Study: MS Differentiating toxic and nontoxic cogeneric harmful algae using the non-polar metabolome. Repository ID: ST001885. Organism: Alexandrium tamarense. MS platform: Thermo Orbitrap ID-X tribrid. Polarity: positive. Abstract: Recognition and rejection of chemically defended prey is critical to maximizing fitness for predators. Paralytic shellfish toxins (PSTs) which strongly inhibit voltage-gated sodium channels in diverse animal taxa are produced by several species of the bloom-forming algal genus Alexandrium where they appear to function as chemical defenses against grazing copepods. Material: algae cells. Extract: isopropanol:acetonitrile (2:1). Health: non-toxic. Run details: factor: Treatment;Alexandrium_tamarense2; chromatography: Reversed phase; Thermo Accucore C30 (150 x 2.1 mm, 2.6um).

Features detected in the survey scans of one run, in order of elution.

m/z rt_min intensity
687.496 4.53 9.0e5
606.529 4.53 8.9e5
293.226 4.53 6.4e5
311.237 4.54 2.0e6
587.467 4.54 1.0e6
313.274 4.54 9.0e5
657.520 4.54 7.2e5
720.562 4.55 4.8e6
631.540 4.55 1.7e6
173.448 4.55 1.1e6
725.518 4.55 9.9e5
1216.969 4.55 9.7e5
750.586 4.56 2.6e6
1363.061 4.56 7.4e5
1463.092 4.56 6.0e5
1242.984 4.57 2.3e6
972.692 4.57 1.2e6
790.560 4.57 6.2e5
634.521 4.57 6.1e5
618.509 4.58 9.0e5
674.516 4.58 7.7e5
536.467 4.58 5.8e5
756.598 4.59 2.4e6
610.184 4.59 1.4e6
424.451 4.60 2.6e6
339.289 4.60 1.1e6
774.609 4.60 1.0e6
717.651 4.61 1.1e6
706.541 4.61 9.1e5
1273.955 4.61 6.4e5
780.635 4.62 8.3e5
639.498 4.62 6.9e5
754.619 4.63 4.5e6
661.480 4.63 2.9e6
1129.685 4.63 2.9e6
684.556 4.63 1.8e6
758.591 4.63 5.9e5
830.593 4.64 7.7e5
1350.990 4.64 6.2e5
784.588 4.65 1.3e6
761.512 4.65 9.5e5
797.589 4.65 8.1e5
806.614 4.66 2.4e6
759.567 4.66 9.3e5
762.624 4.66 8.3e5
478.389 4.67 1.2e6
660.556 4.67 1.1e6
753.486 4.67 6.2e5
637.480 4.68 1.8e6
1028.755 4.68 1.2e6
934.677 4.68 9.9e5
1004.755 4.68 9.6e5
450.467 4.68 8.2e5
1042.771 4.68 8.1e5
986.708 4.68 7.8e5
492.405 4.68 6.5e5
704.523 4.69 5.7e5
707.703 4.70 4.5e6
958.677 4.70 1.3e6
586.519 4.71 4.8e6
626.512 4.71 2.1e6
1138.956 4.71 6.7e5
649.588 4.71 6.4e5
1047.877 4.72 4.4e6
749.677 4.72 3.6e6
530.478 4.72 1.4e6
495.441 4.72 1.0e6
607.491 4.72 8.1e5
949.605 4.72 6.1e5
555.601 4.73 1.8e6
775.693 4.74 3.9e6
780.575 4.74 2.1e6
987.904 4.74 1.1e6
542.589 4.74 1.0e6
965.922 4.74 6.1e5
475.460 4.75 1.4e6
1123.909 4.75 1.1e6
499.539 4.75 1.0e6
498.536 4.76 3.6e6
993.053 4.77 7.2e5
1117.985 4.78 3.8e6
1041.954 4.78 3.3e6
1139.967 4.78 6.9e5
716.583 4.78 6.8e5
688.551 4.79 4.5e6
806.591 4.79 4.4e6
665.514 4.79 2.6e6
843.755 4.79 2.6e6
772.594 4.79 2.6e6
1275.972 4.79 2.5e6
634.541 4.79 2.3e6
571.472 4.79 2.2e6
526.567 4.79 1.8e6
497.515 4.79 1.3e6
1352.003 4.79 1.1e6
1063.935 4.79 1.0e6
647.503 4.79 9.4e5
703.470 4.79 8.7e5
709.552 4.79 7.4e5
777.549 4.79 7.0e5
830.651 4.79 6.4e5
627.439 4.79 6.2e5
589.483 4.80 3.4e6
337.274 4.80 1.3e6
313.274 4.80 9.5e5
693.506 4.80 9.1e5
617.550 4.80 6.2e5
1199.940 4.81 2.6e6
837.553 4.81 7.1e5
618.509 4.82 1.3e6
931.964 4.82 1.1e6
1067.969 4.82 9.3e5
1301.988 4.82 8.8e5
1225.956 4.83 1.9e6
1268.956 4.83 1.1e6
1344.987 4.83 1.1e6
566.598 4.84 3.7e6
1141.940 4.84 2.7e6
580.614 4.84 2.6e6
597.488 4.84 1.7e6
1102.849 4.84 9.5e5
524.551 4.84 8.6e5
747.662 4.85 4.5e6
736.543 4.85 4.0e6
660.556 4.85 3.2e6
1251.972 4.85 3.1e6
615.498 4.85 3.0e6
1294.972 4.85 2.7e6
707.491 4.85 1.2e6
691.551 4.85 1.1e6
840.587 4.85 9.5e5
722.527 4.85 6.1e5
792.606 4.85 5.8e5
1427.021 4.86 3.5e6
653.454 4.86 6.8e5
1370.958 4.87 2.0e6
685.436 4.87 1.2e6
1299.927 4.87 9.1e5
934.677 4.87 5.8e5
813.585 4.88 1.2e6
702.567 4.88 1.0e6
763.527 4.90 2.2e6
786.603 4.90 2.1e6
552.499 4.90 7.4e5
586.483 4.91 7.5e5
732.556 4.92 3.3e6
737.512 4.92 7.6e5
705.651 4.92 6.7e5
614.514 4.92 5.9e5
644.561 4.93 1.2e6
492.405 4.93 6.8e5
988.724 4.93 6.6e5
1044.786 4.93 6.5e5
565.423 4.93 2.2e6
1030.771 4.93 9.2e5
1054.771 4.95 9.7e5
588.520 4.95 9.7e5
960.692 4.95 9.5e5
778.560 4.95 8.5e5
633.507 4.95 7.9e5
749.677 4.95 7.8e5
593.475 4.95 7.5e5
1068.786 4.95 7.1e5
694.541 4.95 6.1e5
649.480 4.95 6.0e5
644.525 4.96 2.0e6
436.342 4.96 1.4e6
984.692 4.96 1.1e6
1012.724 4.96 5.9e5
587.465 4.97 4.6e6
1151.940 4.97 1.2e6
780.575 4.97 1.0e6
547.472 4.98 1.0e6
804.575 4.99 1.4e6
747.661 4.99 1.4e6
670.541 4.99 9.9e5
479.494 5.00 3.8e6
478.389 5.00 1.3e6
580.614 5.00 1.2e6
786.646 5.00 9.5e5
1225.956 5.00 6.2e5
617.550 5.00 5.7e5
770.651 5.01 4.3e6
684.556 5.01 3.4e6
566.598 5.01 2.2e6
789.564 5.01 6.6e5
710.572 5.02 3.2e6
811.546 5.02 5.9e5
639.498 5.02 5.8e5
1325.987 5.02 5.8e5
666.640 5.03 9.0e5
760.588 5.04 6.5e5
732.556 5.05 2.9e6
814.619 5.05 7.9e5
737.512 5.05 6.0e5
630.546 5.07 3.8e6
287.201 5.07 3.6e6
692.619 5.07 1.4e6
706.635 5.07 1.2e6
640.566 5.07 5.9e5
